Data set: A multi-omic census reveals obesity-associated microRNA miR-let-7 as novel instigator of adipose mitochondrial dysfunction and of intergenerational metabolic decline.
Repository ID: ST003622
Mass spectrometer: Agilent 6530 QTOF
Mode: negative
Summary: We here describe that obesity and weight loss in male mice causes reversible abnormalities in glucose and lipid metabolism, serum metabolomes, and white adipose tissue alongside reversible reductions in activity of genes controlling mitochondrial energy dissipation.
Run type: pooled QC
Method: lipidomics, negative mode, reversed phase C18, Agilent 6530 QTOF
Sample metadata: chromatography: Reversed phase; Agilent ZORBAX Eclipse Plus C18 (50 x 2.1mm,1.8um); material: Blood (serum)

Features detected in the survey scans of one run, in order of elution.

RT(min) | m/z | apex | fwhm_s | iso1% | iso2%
6.00 | 369.304 | 3.0e3 | 8 | 27 | -
6.00 | 285.188 | 1.5e3 | 5 | - | -
6.00 | 622.543 | 1.4e3 | 6 | 44 | -
6.00 | 577.451 | 1.3e3 | 9 | - | -
6.00 | 628.551 | 1.1e3 | 7 | - | -
6.01 | 954.603 | 1.8e3 | 3 | - | -
6.01 | 1006.539 | 1.3e3 | 4 | - | -
6.01 | 319.236 | 1.2e3 | 26 | - | -
6.01 | 96.972 | 1.1e3 | 61 | - | -
6.02 | 760.531 | 2.4e3 | 13 | 57 | -
6.02 | 770.606 | 2.3e3 | 6 | 42 | -
6.02 | 774.559 | 2.1e3 | 14 | - | -
6.02 | 637.472 | 1.8e3 | 7 | 48 | -
6.02 | 874.580 | 1.4e3 | 4 | - | -
6.02 | 1013.550 | 1.4e3 | 3 | 54 | -
6.03 | 878.558 | 1.7e3 | 4 | 50 | -
6.03 | 269.250 | 1.6e3 | 15 | - | -
6.03 | 381.303 | 1.4e3 | 5 | - | -
6.03 | 292.036 | 1.1e3 | 3 | - | -
6.05 | 1012.555 | 2.7e3 | 6 | 53 | 28
6.05 | 197.054 | 2.3e3 | 121 | - | -
6.05 | 1036.619 | 1.2e3 | 8 | - | -
6.05 | 582.548 | 2.4e3 | 6 | 48 | -
6.05 | 796.587 | 2.2e3 | 9 | 49 | -
6.05 | 856.611 | 1.3e3 | 9 | - | -
6.05 | 157.087 | 1.1e3 | 10 | - | -
6.07 | 1116.630 | 2.6e3 | 7 | - | -
6.07 | 1028.610 | 2.1e3 | 9 | - | -
6.07 | 309.181 | 1.8e3 | 14 | - | -
6.07 | 924.587 | 1.8e3 | 7 | - | -
6.07 | 1110.615 | 1.4e3 | 8 | - | -
6.07 | 1189.754 | 1.4e3 | 5 | 73 | -
6.07 | 773.556 | 1.3e3 | 3 | - | -
6.07 | 782.536 | 1.1e3 | 7 | 61 | -
6.08 | 826.637 | 1.6e3 | 5 | - | -
6.08 | 393.377 | 1.6e3 | 9 | 35 | -
6.08 | 321.010 | 1.2e3 | 6 | - | -
6.09 | 1035.630 | 3.1e3 | 8 | - | -
6.09 | 1192.615 | 1.4e3 | 8 | 65 | -
6.09 | 840.638 | 1.4e3 | 3 | - | -
6.09 | 363.257 | 1.2e3 | 3 | - | -
6.09 | 359.002 | 1.1e3 | 13 | - | -
6.10 | 798.643 | 1.8e3 | 6 | 43 | -
6.10 | 1117.633 | 1.3e3 | 9 | 53 | -
6.10 | 1029.612 | 1.3e3 | 8 | - | -
6.10 | 101.007 | 2.3e3 | 19 | - | -
6.10 | 1008.634 | 1.3e3 | 5 | - | -
6.11 | 940.629 | 1.8e3 | 7 | 53 | -
6.11 | 610.542 | 1.5e3 | 8 | - | -
6.12 | 269.094 | 2.1e3 | 47 | - | -
6.12 | 195.085 | 1.7e3 | 6 | - | -
6.12 | 313.084 | 1.4e3 | 7 | - | -
6.12 | 365.268 | 1.2e3 | 23 | - | -
6.13 | 565.450 | 2.4e3 | 6 | 50 | -
6.14 | 702.546 | 2.8e3 | 8 | 48 | -
6.14 | 269.249 | 1.7e3 | 16 | - | -
6.14 | 219.012 | 1.3e3 | 10 | - | -
6.15 | 925.659 | 2.3e3 | 12 | - | -
6.15 | 595.543 | 2.2e3 | 7 | 54 | -
6.15 | 288.018 | 2.1e3 | 31 | - | -
6.16 | 475.215 | 1.6e3 | 31 | - | -
6.16 | 180.978 | 1.1e3 | 15 | - | -
6.17 | 772.587 | 2.6e3 | 10 | 56 | -
6.17 | 793.560 | 2.2e3 | 7 | - | -
6.17 | 906.627 | 2.1e3 | 8 | 61 | 37
6.17 | 876.622 | 2.0e3 | 7 | 57 | -
6.17 | 775.562 | 1.1e3 | 9 | - | -
6.18 | 1004.612 | 2.4e3 | 9 | 65 | 30
6.18 | 171.101 | 2.4e3 | 11 | - | -
6.18 | 1086.613 | 1.8e3 | 10 | 60 | -
6.18 | 341.119 | 1.4e3 | 5 | - | -
6.19 | 822.584 | 2.1e3 | 8 | 55 | -
6.19 | 900.597 | 1.9e3 | 6 | 58 | -
6.19 | 171.138 | 1.8e3 | 19 | - | -
6.19 | 203.034 | 1.5e3 | 74 | - | -
6.19 | 563.464 | 1.4e3 | 5 | - | -
6.20 | 1092.630 | 3.0e3 | 11 | - | -
6.20 | 101.005 | 2.1e3 | 4 | - | -
6.20 | 283.037 | 2.0e3 | 55 | - | -
6.20 | 773.593 | 1.4e3 | 5 | - | -
6.20 | 151.003 | 2.1e3 | 78 | - | -
6.20 | 195.089 | 1.7e3 | 6 | - | -
6.20 | 1168.615 | 1.4e3 | 12 | - | -
6.20 | 138.028 | 1.3e3 | 2 | - | -
6.21 | 852.616 | 1.5e3 | 8 | - | -
6.21 | 1174.633 | 1.4e3 | 12 | - | -
6.21 | 977.630 | 1.3e3 | 8 | - | -
6.21 | 195.999 | 1.1e3 | 32 | - | -
6.22 | 466.314 | 1.3e3 | 59 | - | -
6.22 | 850.600 | 1.3e3 | 9 | - | -
6.22 | 828.650 | 1.2e3 | 7 | 62 | -
6.23 | 1093.635 | 1.6e3 | 12 | - | -
6.24 | 951.675 | 3.0e3 | 9 | - | -
6.24 | 769.562 | 2.3e3 | 6 | 43 | -
6.24 | 1033.676 | 1.3e3 | 8 | - | -
6.24 | 667.516 | 1.1e3 | 12 | - | -
6.25 | 969.610 | 3.3e3 | 6 | 77 | 34
6.25 | 830.631 | 1.9e3 | 9 | - | -
6.25 | 953.649 | 1.4e3 | 8 | - | -
6.25 | 482.155 | 1.1e3 | 29 | - | -
6.26 | 878.629 | 2.5e3 | 9 | 51 | -
6.26 | 253.037 | 2.0e3 | 21 | - | -
6.26 | 195.083 | 1.5e3 | 4 | - | -
6.26 | 457.002 | 1.3e3 | 9 | - | -
6.26 | 195.996 | 1.2e3 | 5 | - | -
6.27 | 389.292 | 2.0e3 | 6 | - | -
6.27 | 463.379 | 1.4e3 | 17 | - | -
6.27 | 836.623 | 1.3e3 | 8 | - | -
6.27 | 796.620 | 1.2e3 | 13 | - | -
6.27 | 449.003 | 1.1e3 | 11 | - | -
6.28 | 359.004 | 1.3e3 | 7 | - | -
6.28 | 936.630 | 1.3e3 | 7 | 67 | -
6.28 | 297.248 | 1.2e3 | 15 | - | -
6.29 | 121.036 | 2.1e3 | 64 | - | -
6.29 | 800.624 | 1.4e3 | 9 | 74 | -
6.29 | 297.087 | 1.2e3 | 28 | - | -
6.29 | 221.009 | 1.2e3 | 5 | - | -
6.29 | 423.149 | 1.1e3 | 6 | - | -
6.29 | 335.039 | 1.7e3 | 42 | - | -
6.30 | 225.009 | 2.6e3 | 21 | - | -
6.30 | 209.009 | 2.1e3 | 25 | - | -
6.30 | 824.643 | 1.6e3 | 4 | - | -
6.30 | 913.658 | 1.2e3 | 8 | - | -
6.31 | 113.076 | 2.7e3 | 14 | - | -
6.31 | 422.137 | 2.5e3 | 48 | - | -
6.31 | 321.008 | 1.6e3 | 17 | - | -
6.31 | 786.646 | 1.6e3 | 8 | 53 | -
6.31 | 859.659 | 1.3e3 | 3 | - | -
6.32 | 179.061 | 1.8e3 | 62 | - | -
6.33 | 409.312 | 1.4e3 | 11 | - | -
6.34 | 291.163 | 2.8e3 | 6 | - | -
6.34 | 247.174 | 1.3e3 | 6 | - | -
6.34 | 157.089 | 1.1e3 | 27 | - | -
6.34 | 382.018 | 1.1e3 | 30 | - | -
6.34 | 294.181 | 1.4e3 | 3 | - | -
6.34 | 1191.765 | 1.3e3 | 5 | - | -
6.34 | 1102.558 | 1.2e3 | 6 | - | -
6.34 | 822.632 | 1.2e3 | 7 | 58 | -
6.34 | 219.012 | 1.1e3 | 8 | - | -
6.35 | 808.550 | 2.4e3 | 6 | 57 | -
6.35 | 792.574 | 2.3e3 | 5 | 59 | -
6.35 | 910.530 | 1.2e3 | 6 | - | -
6.36 | 938.556 | 3.2e3 | 6 | 55 | -
6.36 | 1085.722 | 2.5e3 | 5 | 79 | 45
6.36 | 305.222 | 2.5e3 | 6 | - | -
6.36 | 1020.555 | 2.4e3 | 6 | 56 | -
6.36 | 939.671 | 1.9e3 | 6 | - | -
6.37 | 481.429 | 2.1e3 | 13 | 38 | -
6.37 | 340.133 | 1.3e3 | 6 | - | -
6.38 | 780.855 | 1.5e3 | 3 | - | -
6.38 | 840.886 | 1.1e3 | 2 | - | -
6.39 | 826.632 | 2.2e3 | 7 | 52 | -
6.39 | 900.668 | 1.8e3 | 16 | 53 | -
6.39 | 221.003 | 1.3e3 | 4 | - | -
6.39 | 291.203 | 2.9e3 | 37 | - | -
6.40 | 914.557 | 2.8e3 | 7 | - | -
6.40 | 862.628 | 1.9e3 | 10 | - | -
6.40 | 915.576 | 1.7e3 | 6 | - | -
6.40 | 997.563 | 1.5e3 | 5 | - | -
6.40 | 875.652 | 1.1e3 | 9 | - | -
6.40 | 990.548 | 1.1e3 | 6 | - | -
6.41 | 269.246 | 1.5e3 | 5 | - | -
6.41 | 531.445 | 1.1e3 | 4 | - | -
6.42 | 810.563 | 2.5e3 | 6 | 48 | -
6.42 | 930.645 | 1.6e3 | 7 | - | -
6.42 | 171.102 | 1.5e3 | 5 | - | -
6.42 | 812.654 | 1.2e3 | 7 | - | -
6.42 | 417.039 | 1.1e3 | 26 | - | -
6.43 | 225.013 | 2.1e3 | 7 | - | -
6.43 | 996.555 | 1.8e3 | 7 | - | -
6.43 | 892.586 | 1.2e3 | 5 | 69 | -
6.44 | 940.585 | 3.3e3 | 5 | - | -
6.44 | 852.634 | 1.4e3 | 6 | 67 | -
6.44 | 305.219 | 2.9e3 | 63 | - | -
6.44 | 1022.573 | 2.7e3 | 6 | 45 | -
6.44 | 277.188 | 2.7e3 | 33 | - | -
6.44 | 545.458 | 2.3e3 | 8 | 54 | -
6.44 | 309.180 | 1.9e3 | 20 | - | -
6.44 | 352.215 | 1.5e3 | 7 | - | -
6.44 | 1118.668 | 1.2e3 | 8 | 62 | -
6.45 | 916.571 | 2.2e3 | 7 | 56 | -
6.45 | 1104.576 | 1.5e3 | 5 | 70 | -
6.45 | 678.533 | 1.3e3 | 7 | 63 | -
6.45 | 311.173 | 1.2e3 | 26 | - | -
6.46 | 1036.645 | 1.7e3 | 15 | 58 | -
6.46 | 376.106 | 1.6e3 | 27 | - | -
6.46 | 319.234 | 1.4e3 | 55 | - | -
6.46 | 203.036 | 1.3e3 | 6 | - | -
6.47 | 805.988 | 2.3e3 | 31 | - | -
6.47 | 860.613 | 2.3e3 | 5 | - | -
6.47 | 113.993 | 2.2e3 | 20 | - | -
6.47 | 564.535 | 1.3e3 | 4 | 52 | -
6.48 | 101.007 | 2.2e3 | 28 | - | -
6.48 | 600.515 | 2.1e3 | 5 | 38 | -
6.48 | 233.034 | 2.0e3 | 12 | - | -
6.48 | 217.126 | 1.9e3 | 7 | - | -
6.48 | 801.563 | 1.4e3 | 6 | - | -
6.48 | 520.915 | 1.1e3 | 8 | - | -
6.49 | 858.669 | 3.2e3 | 5 | - | -
6.49 | 998.571 | 1.8e3 | 9 | 63 | -
